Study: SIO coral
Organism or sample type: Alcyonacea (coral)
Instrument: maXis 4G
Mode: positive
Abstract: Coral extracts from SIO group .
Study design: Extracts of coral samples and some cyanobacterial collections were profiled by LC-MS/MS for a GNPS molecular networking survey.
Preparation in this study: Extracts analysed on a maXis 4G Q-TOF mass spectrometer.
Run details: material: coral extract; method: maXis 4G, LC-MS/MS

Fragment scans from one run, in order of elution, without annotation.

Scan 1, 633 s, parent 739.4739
(739.4738 999)
(619.4308 356)
(679.4507 165)
(620.4321 125)
(680.4538 58)
(621.4308 44)
(326.2688 36)
(681.4522 33)
(348.2507 17)
(266.2453 15)
(597.4462 15)
(622.4315 14)
(300.2324 10)
(414.2089 10)
(330.1922 9)
(327.2689 9)
(194.0788 8)
(298.2194 7)
(598.4556 7)
(276.2292 6)
(354.1878 5)
(682.4523 5)

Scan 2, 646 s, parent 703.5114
(703.5112 999)
(312.2893 737)
(284.2578 605)
(316.2296 294)
(344.2609 255)
(643.4887 227)
(358.2403 132)
(326.2628 124)
(285.2602 110)
(386.2709 106)
(313.2928 103)
(644.4921 99)
(354.2984 99)
(298.2181 80)
(317.2315 60)
(685.4989 55)
(345.2648 49)
(108.0482 39)
(359.2426 34)
(645.4908 34)
(686.5048 27)
(387.2761 26)
(327.2634 21)
(355.3027 21)
(299.2221 19)
(286.2643 18)
(465.2811 16)
(687.5020 14)
(294.2765 14)
(314.2934 14)
(318.2285 14)
(266.2466 13)
(360.2408 13)
(493.3149 13)
(106.0302 12)
(109.1005 12)

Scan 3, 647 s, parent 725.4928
(725.4922 999)
(665.4717 606)
(666.4742 266)
(667.4704 94)
(312.2889 47)
(284.2587 33)
(668.4734 20)
(306.2347 15)
(442.2411 11)
(348.2548 10)
(285.2585 9)
(152.0672 8)
(334.2735 8)
(276.2293 7)
(400.2275 7)
(313.2915 7)
(667.3905 6)
(307.2394 6)

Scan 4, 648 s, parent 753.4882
(753.4846 999)
(633.4418 767)
(634.4481 421)
(693.4662 367)
(635.4445 235)
(313.2749 209)
(749.5119 125)
(695.4698 124)
(314.2728 111)
(694.4655 108)
(750.5253 87)
(613.4647 80)
(636.4510 77)
(423.2635 74)
(344.2654 72)
(335.2597 71)
(611.6939 64)
(711.3815 64)
(736.9852 63)
(594.5282 58)
(736.5461 55)
(633.3419 53)
(301.2136 51)
(177.1618 50)
(266.2498 50)
(314.2438 50)
(710.3776 48)
(133.0984 47)
(253.0968 47)
(336.2299 47)
(469.2910 43)
(693.3243 43)
(709.3866 43)
(592.5049 42)
(712.3874 42)
(751.5388 42)

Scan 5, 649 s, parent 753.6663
(753.6633 999)
(633.5949 781)
(634.5945 350)
(693.6288 255)
(694.6318 185)
(313.3510 158)
(261.2833 120)
(285.3110 120)
(709.5394 116)
(284.3250 114)
(119.1076 110)
(751.7025 110)
(257.3061 108)
(693.5130 106)
(314.3484 104)
(635.6101 87)
(750.6997 87)
(271.1727 85)
(340.3636 85)
(213.2102 83)
(358.3325 83)
(592.6398 81)
(710.5657 81)
(335.3373 79)
(749.6877 79)
(233.2178 77)
(277.1681 77)
(316.3706 77)
(151.1098 75)
(197.1543 75)
(262.2812 75)
(422.4649 75)
(607.5901 75)
(150.0930 73)
(416.3710 73)
(693.7159 73)

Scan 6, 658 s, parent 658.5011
(225.0750 999)
(658.4983 491)
(355.2086 310)
(179.0718 310)
(207.0643 289)
(546.3737 262)
(161.0595 189)
(467.3342 187)
(434.2501 174)
(226.0781 170)
(189.0561 145)
(243.0839 136)
(547.3809 136)
(489.3198 133)
(601.4399 109)
(656.4855 108)
(377.1900 96)
(133.0649 92)
(549.3345 90)
(579.4716 84)
(244.0895 82)
(197.0787 80)
(153.0903 65)
(544.3655 63)
(602.4457 62)
(416.2441 56)
(162.0595 53)
(315.1951 52)
(152.0825 50)
(208.0685 47)
(546.3152 47)
(489.2469 44)
(550.3517 44)
(183.0616 43)
(181.0802 42)
(304.1135 41)

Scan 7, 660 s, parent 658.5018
(225.0742 999)
(658.5019 937)
(207.0648 419)
(546.3760 397)
(226.0782 216)
(179.0687 204)
(467.3439 191)
(243.0875 164)
(549.3402 154)
(547.3851 152)
(489.3102 145)
(337.1996 131)
(468.3373 128)
(189.0581 122)
(435.2520 121)
(133.0662 116)
(434.2449 102)
(208.0693 97)
(579.4648 97)
(197.0800 93)
(355.2107 90)
(601.4363 86)
(437.2164 79)
(209.0798 72)
(236.1489 72)
(253.0666 71)
(656.4976 71)
(550.3439 69)
(356.2144 62)
(509.3394 62)
(243.1547 60)
(437.1396 60)
(510.3467 60)
(545.3942 60)
(655.4910 59)
(163.0762 57)

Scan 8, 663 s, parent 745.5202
(745.5201 999)
(326.2677 941)
(354.3001 821)
(685.4986 478)
(358.2397 366)
(312.2879 237)
(355.3002 231)
(284.2564 204)
(327.2711 201)
(313.2742 200)
(386.2694 195)
(298.2183 158)
(549.4833 140)
(686.5031 128)
(387.2752 127)
(311.2578 112)
(359.2415 111)
(344.2599 98)
(266.2488 95)
(687.4930 92)
(285.2466 88)
(339.2855 85)
(251.0893 75)
(316.2313 73)
(294.2784 68)
(328.2659 58)
(299.2253 57)
(507.2841 52)
(356.3036 50)
(550.4910 47)
(149.0263 46)
(117.0526 44)
(210.2186 43)
(314.2720 37)
(447.2683 36)
(742.5568 35)

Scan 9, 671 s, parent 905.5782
(627.2799 999)
(905.5774 734)
(567.2587 429)
(626.2719 340)
(628.2812 291)
(568.2620 273)
(629.2784 103)
(628.2088 88)
(595.2451 57)
(903.6042 54)
(901.5907 53)
(902.5931 53)
(777.5477 51)
(903.5604 48)
(628.2296 46)
(103.0736 42)
(593.6153 42)
(594.2357 41)
(584.3119 40)
(481.2318 39)
(596.2580 39)
(845.5643 29)
(494.2065 27)
(567.1681 27)
(569.2828 27)
(625.2611 27)

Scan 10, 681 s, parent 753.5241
(753.5229 999)
(693.5023 739)
(694.5085 265)
(695.5022 167)
(312.2909 91)
(313.2950 78)
(334.2700 66)
(277.1887 45)
(442.2383 45)
(694.4484 45)
(260.1516 42)
(694.3880 38)
(695.4376 36)
(249.0696 31)
(751.5305 31)
(749.4754 30)

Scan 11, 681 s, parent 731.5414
(312.2878 999)
(731.5405 542)
(344.2600 474)
(313.2941 217)
(386.2699 212)
(671.5178 190)
(326.2508 180)
(354.2997 165)
(108.0477 142)
(345.2655 88)
(284.2482 83)
(493.3113 77)
(340.3167 74)
(387.2771 72)
(327.2549 71)
(713.5195 71)
(314.2943 64)
(163.1202 58)
(673.4502 58)
(672.5283 57)
(130.0384 54)
(355.3054 52)
(294.2799 45)
(673.5134 44)
(328.2588 42)
(475.3137 41)
(346.2589 39)
(671.4490 39)
(714.5414 39)
(370.2635 36)
(664.4495 36)

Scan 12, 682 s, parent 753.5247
(753.5236 999)
(693.5012 778)
(694.5029 263)
(695.5093 155)
(312.2901 52)
(334.2693 51)
(312.2427 31)
(382.2282 24)
(164.0983 19)
(241.1311 19)
(376.2821 19)
(464.7984 19)
(751.5383 18)
(400.2242 17)
(694.4109 17)
(344.2527 17)
(696.4962 17)
(304.2471 15)
(693.3611 15)
(697.5292 15)
(751.6020 15)
(152.0705 14)
(194.0758 14)
(696.3931 14)
(173.0919 13)

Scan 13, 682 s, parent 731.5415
(312.2887 999)
(731.5404 656)
(344.2614 490)
(386.2708 286)
(354.2977 266)
(326.2515 264)
(313.2946 199)
(672.5204 138)
(671.5166 116)
(345.2617 108)
(355.3064 92)
(387.2706 80)
(346.2598 76)
(388.2612 71)
(327.2580 70)
(108.0496 52)
(314.2942 49)
(328.2543 46)
(713.5248 46)
(256.2679 44)
(294.2788 41)
(493.3195 40)
(313.2394 38)
(345.2101 35)
(673.5130 34)
(284.2578 33)
(326.6967 32)
(166.1146 31)
(237.2198 31)
(149.0240 30)
(502.2450 30)
(216.7479 29)
(358.2294 29)
(494.3535 29)
(117.0493 28)
(389.2693 28)

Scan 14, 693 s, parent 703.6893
(703.6882 999)
(591.5365 605)
(592.5432 270)
(479.3782 158)
(480.3838 109)
(367.2319 93)
(535.4843 72)
(593.5422 72)
(181.0912 68)
(235.1191 68)
(254.1374 64)
(461.3723 63)
(310.2191 59)
(322.2484 57)
(441.3936 50)
(286.2174 45)
(648.6080 43)

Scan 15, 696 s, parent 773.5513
(354.2991 999)
(773.5522 468)
(386.2698 360)
(355.3026 271)
(312.2903 249)
(326.2513 217)
(313.2733 171)
(713.5286 165)
(387.2747 139)
(339.2886 116)
(577.5178 111)
(714.5292 97)
(344.2602 86)
(382.3314 69)
(356.3049 66)
(715.5390 61)
(372.2894 55)
(327.2547 53)
(150.0329 51)
(294.2733 51)
(346.2797 51)
(354.3525 50)
(388.2554 46)
(358.2371 44)
(223.1893 41)
(123.1180 39)
(350.1951 37)
(621.4448 37)
(235.1995 36)
(298.1998 36)
(653.5079 35)
(340.2849 33)
(150.0682 32)
(712.5364 31)
(117.0607 28)
(131.0397 28)

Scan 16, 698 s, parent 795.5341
(795.5315 999)
(675.4910 495)
(735.5124 347)
(676.4938 216)
(736.5151 133)
(677.4928 89)
(737.5135 58)
(354.2947 40)
(738.5129 27)
(376.2751 21)
(653.5077 20)
(678.4973 16)
(358.2196 15)
(328.2613 14)
(441.2377 13)
(793.4879 13)
(355.2993 13)
(329.2721 12)
(442.2387 11)
(304.2574 11)
(294.2792 10)
(377.2769 9)
(676.3304 9)
(654.5209 8)
(677.3995 8)
(793.3986 8)
(443.2488 8)
(398.2533 7)
(422.2094 7)
(736.7267 7)
(676.7407 7)
(312.2875 7)
(678.4105 6)
(359.2335 6)
(221.1281 6)
(236.1286 6)

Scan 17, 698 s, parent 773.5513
(354.2986 999)
(773.5478 328)
(355.3021 262)
(386.2716 226)
(326.2527 222)
(713.5258 197)
(312.2876 157)
(714.5297 146)
(387.2726 99)
(344.2573 99)
(313.2889 54)
(327.2542 42)
(356.3054 37)
(117.0559 36)
(382.3332 36)
(257.2466 34)
(295.2784 33)
(345.2624 32)
(294.2757 31)
(339.2870 30)
(358.2291 30)
(715.5213 27)
(109.1011 26)
(280.2634 25)
(388.2765 24)
(544.5980 24)
(206.1297 24)
(326.1907 23)
(414.3019 22)
(672.5273 22)
(577.5247 22)
(116.0704 21)
(138.1288 21)
(360.2352 20)
(150.0631 19)
(457.2872 19)

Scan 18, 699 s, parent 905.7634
(609.3808 999)
(549.3463 684)
(627.3992 526)
(905.7612 519)
(903.7842 497)
(610.3848 485)
(625.4203 439)
(565.3792 389)
(503.3671 341)
(577.3472 309)
(550.3493 287)
(607.4039 281)
(538.3858 239)
(566.3846 231)
(628.3988 229)
(626.4103 227)
(537.3808 175)
(567.3599 170)
(606.3919 152)
(239.1524 112)
(539.3929 110)
(493.2983 106)
(521.3738 104)
(551.3525 102)
(628.3126 102)
(902.8053 100)
(548.3675 96)
(568.3585 96)
(577.3086 96)
(609.3063 96)
(630.4111 96)
(611.3923 94)
(624.4347 92)
(520.3688 90)
(533.3369 90)
(593.4123 90)

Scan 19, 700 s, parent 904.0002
(903.9986 999)
(538.5104 596)
(565.5165 450)
(625.5688 375)
(607.5521 321)
(626.5721 300)
(609.5308 268)
(566.5193 238)
(537.5071 207)
(503.4847 185)
(608.5555 176)
(539.5175 159)
(521.5077 141)
(581.5495 121)
(606.5392 121)
(550.4811 117)
(886.9865 116)
(504.4881 111)
(610.5345 93)
(885.9808 87)
(901.9722 82)
(522.5034 75)
(567.4959 72)
(547.4919 69)
(627.5460 69)
(569.5132 68)
(593.5604 68)
(801.9458 66)
(548.5038 63)
(597.5559 63)
(520.4996 62)
(493.4865 61)
(799.9369 59)
(582.5538 58)
(628.5490 58)
(291.3583 52)

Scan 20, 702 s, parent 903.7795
(903.7838 999)
(565.3784 695)
(538.3843 666)
(625.4133 656)
(607.4023 435)
(566.3793 360)
(539.3887 290)
(503.3593 261)
(626.4279 253)
(537.3843 251)
(581.4149 231)
(609.3821 210)
(606.3931 202)
(627.4076 194)
(608.4012 190)
(521.3818 188)
(520.3686 157)
(625.3341 157)
(504.3714 153)
(540.3868 149)
(593.4261 139)
(886.7731 133)
(567.3857 127)
(420.3278 121)
(519.3553 116)
(493.3674 108)
(799.7331 100)
(459.3212 94)
(465.3352 92)
(524.3545 92)
(800.7510 92)
(451.3153 88)
(610.3956 88)
(540.2996 86)
(549.3515 86)
(505.3386 84)

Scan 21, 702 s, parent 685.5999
(685.5990 999)
(497.3936 63)
(200.1754 41)
(440.3103 34)
(203.1763 32)
(439.2946 32)
(664.6187 32)
(287.7561 29)
(117.1209 28)
(332.9789 27)
(496.2507 26)
(665.6167 26)
(291.2873 26)
(233.2322 25)
(337.2996 24)
(666.6345 24)
(313.8048 24)
(496.3877 22)
(157.1701 22)
(255.2106 20)
(313.2752 20)
(429.3784 20)
(683.6764 20)
(371.3262 17)
(676.1022 17)
(531.4401 16)

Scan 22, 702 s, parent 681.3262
(663.6115 999)
(664.6164 621)
(551.4589 573)
(495.3845 541)
(607.5352 462)
(552.4626 409)
(496.3875 176)
(608.5388 174)
(665.6193 158)
(439.3077 117)
(553.4595 98)
(609.5425 63)
(663.4982 40)
(553.4240 38)
(221.1886 35)
(497.3927 33)
(383.2430 31)
(664.8696 31)
(551.3797 30)
(666.6200 30)
(203.1828 28)
(233.2235 27)
(440.3040 24)
(678.5744 21)

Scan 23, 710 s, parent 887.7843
(591.4031 999)
(887.7842 568)
(609.4186 450)
(549.3792 397)
(592.4089 370)
(593.4143 207)
(531.3699 204)
(610.4233 202)
(559.3672 198)
(608.4122 163)
(515.3723 148)
(885.8918 120)
(548.3867 116)
(550.3875 116)
(533.3712 111)
(561.3657 105)
(560.3758 102)
(594.4194 98)
(477.3490 95)
(550.3478 91)
(503.3603 88)
(532.3679 88)
(541.3516 79)
(590.4033 79)
(870.7707 79)
(885.7809 71)
(259.2201 70)
(476.4009 70)
(611.4247 70)
(476.3705 68)
(433.3816 63)
(522.3700 63)
(578.3726 57)
(552.4035 55)
(513.3502 54)
(517.3815 50)

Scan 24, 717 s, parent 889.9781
(611.5432 999)
(889.9767 425)
(551.4945 403)
(591.5447 372)
(612.5480 331)
(610.5392 300)
(552.4966 265)
(887.9944 138)
(609.5624 131)
(592.5497 112)
(531.4943 89)
(613.5474 78)
(559.5081 63)
(550.5175 58)
(608.5577 50)
(560.5058 47)
(515.4941 45)
(549.5125 42)
(593.5505 34)
(888.0827 33)
(614.5590 31)
(592.4407 31)
(477.4163 30)
(532.4967 30)
(691.8207 26)
(548.4984 26)
(553.5011 24)
(567.5312 24)
(636.9164 23)
(566.5326 22)
(479.4414 21)
(583.5355 21)
(590.5314 21)
(538.4689 20)
(591.4722 20)
(503.4844 20)

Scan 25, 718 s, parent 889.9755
(611.5425 999)
(889.9755 732)
(551.4924 599)
(610.5375 433)
(612.5467 404)
(552.4973 302)
(887.9992 140)
(591.5432 131)
(609.5646 117)
(613.5552 79)
(531.4949 66)
(888.0883 66)
(559.5027 55)
(611.4736 54)
(592.5470 53)
(549.5116 47)
(614.5519 34)
(579.5032 33)
(117.1493 32)
(553.5001 32)
(612.4257 32)
(608.5548 31)
(538.4823 29)
(611.4000 29)
(503.4828 28)
(776.9006 28)
(515.4834 26)
(478.4264 25)
(523.4456 25)
(578.4933 25)
(519.4847 24)
(560.5032 23)
(593.5464 22)
(186.1914 21)
(580.4949 21)
(476.4994 21)

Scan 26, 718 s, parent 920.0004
(920.0032 999)
(563.5350 213)
(578.5665 200)
(477.4917 177)
(506.5099 151)
(518.4763 142)
(622.5775 141)
(535.5222 139)
(519.5216 123)
(605.5605 106)
(564.5425 96)
(579.5721 89)
(604.5532 89)
(651.5920 80)
(491.4814 77)
(591.5465 71)
(505.4959 70)
(918.0726 68)
(536.5123 67)
(507.5190 66)
(521.4708 66)
(623.5819 62)
(478.5002 60)
(550.5151 59)
(901.9760 56)
(492.4835 53)
(503.4881 53)
(549.5182 53)
(531.4961 52)
(560.5028 51)
(902.9919 51)
(534.5187 50)
(448.4453 50)
(918.0020 49)
(652.6057 48)
(475.4414 47)

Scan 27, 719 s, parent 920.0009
(920.0005 999)
(563.5363 280)
(518.4772 274)
(536.4979 204)
(578.5653 184)
(506.5080 178)
(622.5761 173)
(579.5718 171)
(591.5501 157)
(448.4426 150)
(477.4917 143)
(535.5125 140)
(918.0739 140)
(475.4508 136)
(564.5394 132)
(604.5557 131)
(507.5166 111)
(651.5914 91)
(491.4827 90)
(503.4861 87)
(519.5129 87)
(609.5604 74)
(623.5873 72)
(562.5323 71)
(719.6906 71)
(476.4638 70)
(492.4792 68)
(521.5034 66)
(549.5150 66)
(521.4672 64)
(534.5167 64)
(607.5494 64)
(902.9849 64)
(504.4745 60)
(486.4787 59)
(843.9443 57)

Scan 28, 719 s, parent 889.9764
(611.5424 999)
(889.9783 802)
(551.4962 760)
(612.5477 368)
(610.5440 357)
(887.9924 240)
(609.5638 235)
(552.4969 210)
(591.5444 171)
(613.5468 154)
(549.5123 134)
(531.4989 126)
(592.5521 126)
(533.5117 98)
(888.0835 94)
(559.4995 90)
(550.5137 88)
(541.4948 84)
(593.5587 80)
(608.5444 80)
(548.5133 66)
(503.4926 64)
(612.4912 61)
(869.9608 61)
(553.5040 60)
(591.4660 60)
(886.9836 60)
(560.5133 57)
(594.5718 56)
(870.9385 54)
(219.2645 53)
(276.3016 53)
(575.5242 53)
(886.0228 53)
(207.2377 51)
(263.0449 51)

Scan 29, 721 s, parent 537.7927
(537.7981 999)
(535.5269 281)
(452.1539 235)
(519.7667 163)

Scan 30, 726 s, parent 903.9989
(903.9992 999)
(520.4961 467)
(606.5738 275)
(492.4878 193)
(519.4879 188)
(521.5004 167)
(885.9764 156)
(460.4460 154)
(607.5759 136)
(548.5421 108)
(886.9828 106)
(635.5948 94)
(505.4651 85)
(461.4532 82)
(825.9261 80)
(593.5602 75)
(493.4905 68)
(826.9343 64)
(703.6893 63)
(459.4373 59)
(594.5658 54)
(547.5303 54)
(887.9918 53)
(636.5925 52)
(591.5435 46)
(533.5108 46)
(575.5415 41)
(473.4614 40)
(506.4716 39)
(531.4918 39)
(515.4933 37)
(608.5814 35)
(549.5439 33)
(522.5002 31)
(545.5172 30)
(592.5466 30)

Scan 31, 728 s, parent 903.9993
(903.9984 999)
(520.4964 673)
(606.5743 315)
(519.4873 237)
(460.4458 210)
(492.4882 208)
(521.4999 176)
(607.5786 113)
(548.5414 107)
(635.5917 93)
(461.4507 90)
(886.9834 87)
(505.4661 85)
(593.5594 81)
(493.4923 62)
(549.5428 55)
(636.5936 55)
(575.5402 52)
(533.5106 52)
(547.5326 48)
(506.4703 46)
(515.4911 42)
(703.6870 38)
(885.9750 37)
(459.4377 36)
(887.9885 34)
(522.5018 31)
(594.5614 30)
(704.6895 27)
(534.5157 26)
(462.4572 23)
(608.5807 23)
(546.5273 22)
(576.5413 19)
(488.4551 18)
(487.4820 18)

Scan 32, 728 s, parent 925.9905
(925.9918 999)
(542.4875 586)
(527.4566 381)
(528.4643 291)
(628.5671 264)
(543.4926 253)
(551.4993 221)
(539.5015 189)
(560.4976 189)
(598.5317 165)
(657.5785 156)
(323.2628 151)
(629.5530 149)
(538.4929 135)
(894.9348 135)
(597.5289 133)
(923.0114 129)
(908.9906 122)
(541.4910 120)
(911.9505 117)
(540.5010 115)
(570.5421 115)
(592.5507 115)
(561.5162 106)
(565.5336 106)
(571.4436 106)
(380.3582 104)
(593.5435 104)
(907.9640 99)
(922.4561 99)
(360.3174 97)
(660.5966 97)
(173.1925 95)
(893.9391 95)
(544.4828 92)
(922.0030 92)

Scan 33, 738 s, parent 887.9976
(887.9973 999)
(827.9438 59)
(575.5417 33)
(515.4902 33)
(828.9482 28)
(593.5602 25)
(576.5413 23)
(459.4372 15)
(594.5626 12)
(533.5090 11)
(609.5645 10)
(592.5508 9)
(547.5312 9)
(460.4419 8)
(473.4655 8)
(809.9248 7)
(829.9526 7)
(855.9588 7)
(517.5059 6)
(810.9323 6)
(534.5177 6)
(811.9425 6)
(869.9780 6)
(516.4957 6)
(856.9514 5)
(549.5104 5)
(591.5500 5)
(610.5551 5)

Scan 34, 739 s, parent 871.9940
(593.5609 999)
(871.9937 573)
(533.5084 435)
(592.5522 407)
(594.5627 337)
(534.5161 219)
(595.5682 80)
(535.5201 49)
(459.4438 23)
(520.4911 21)
(565.5510 19)
(532.4993 17)
(560.5084 17)
(591.5621 17)
(593.3799 15)
(561.5195 15)
(594.9661 14)
(868.0432 14)
(219.2086 13)
(519.5007 13)
(535.4525 12)
(593.7458 11)
(473.4478 11)
(593.6734 11)
(593.3466 10)
(594.4692 10)
(596.5582 10)
(593.9929 10)

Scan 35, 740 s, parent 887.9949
(887.9956 999)
(827.9476 159)
(575.5393 98)
(576.5355 89)
(549.5120 73)
(592.5500 72)
(608.5521 67)
(593.5558 64)
(609.5618 64)
(611.5422 64)
(515.4951 54)
(594.5651 45)
(828.9430 45)
(547.5251 45)
(473.4598 43)
(533.5069 42)
(610.5406 40)
(869.9915 39)
(459.4356 39)
(610.5731 39)
(594.5187 37)
(506.5857 34)
(855.9468 33)
(870.9731 33)
(829.9614 32)
(548.4958 30)
(810.9172 30)
(532.5117 29)
(886.1376 29)
(516.4936 27)
(611.4816 27)
(809.9533 26)
(539.5031 24)
(540.4780 23)
(548.5439 23)
(474.4662 22)

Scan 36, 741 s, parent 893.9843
(539.4986 999)
(540.5026 710)
(889.9978 410)
(893.9874 270)
(890.9788 147)
(615.5520 134)
(593.5605 107)
(539.4258 101)
(528.2426 96)
(425.4066 92)
(394.4351 88)
(612.5643 85)
(594.5299 83)
(593.5170 81)
(611.5495 75)
(829.9563 72)
(890.1607 68)
(541.5049 64)
(891.9933 59)
(488.4891 55)
(582.5082 55)

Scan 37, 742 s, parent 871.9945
(593.5616 999)
(871.9933 760)
(533.5110 388)
(592.5525 372)
(594.5648 302)
(534.5141 139)
(595.5681 61)
(535.5192 27)
(459.4402 17)
(520.4988 13)
(596.5676 11)

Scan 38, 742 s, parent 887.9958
(887.9952 999)
(593.5215 250)
(827.9335 114)
(609.5542 109)
(533.4699 105)
(591.5385 104)
(828.9292 99)
(593.5642 95)
(610.5547 93)
(576.5428 87)
(592.5496 87)
(611.5419 82)
(608.5522 80)
(594.5231 78)
(828.9757 75)
(321.3391 70)
(534.5057 70)
(856.9512 70)
(519.4528 63)
(523.4875 63)
(515.4971 59)
(551.5129 58)
(612.5527 58)
(517.4950 54)
(575.5410 53)
(579.4907 53)
(595.5414 53)
(809.9308 51)
(539.5004 48)
(829.9554 48)
(858.9368 48)
(548.5052 46)
(559.4921 44)
(560.4916 44)
(594.5624 44)
(885.9841 42)

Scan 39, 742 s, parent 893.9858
(539.4995 999)
(540.5034 339)
(893.9829 227)
(889.9917 148)
(593.5211 119)
(615.5519 116)
(541.5109 102)
(542.5002 93)
(890.9805 73)
(612.5553 63)
(611.5384 48)
(583.5016 45)
(595.5267 45)
(889.0148 45)
(663.4274 44)
(539.3894 43)
(892.0018 42)
(584.5256 39)
(594.5316 39)
(262.2967 38)
(540.3956 35)
(541.4672 33)
(506.4584 32)
(561.4798 30)
(616.5587 30)

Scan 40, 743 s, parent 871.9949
(593.5615 999)
(871.9943 881)
(533.5112 400)
(592.5533 392)
(594.5647 317)
(534.5152 130)
(595.5677 58)
(535.5193 32)
(459.4395 17)
(565.5485 13)
(520.4936 13)
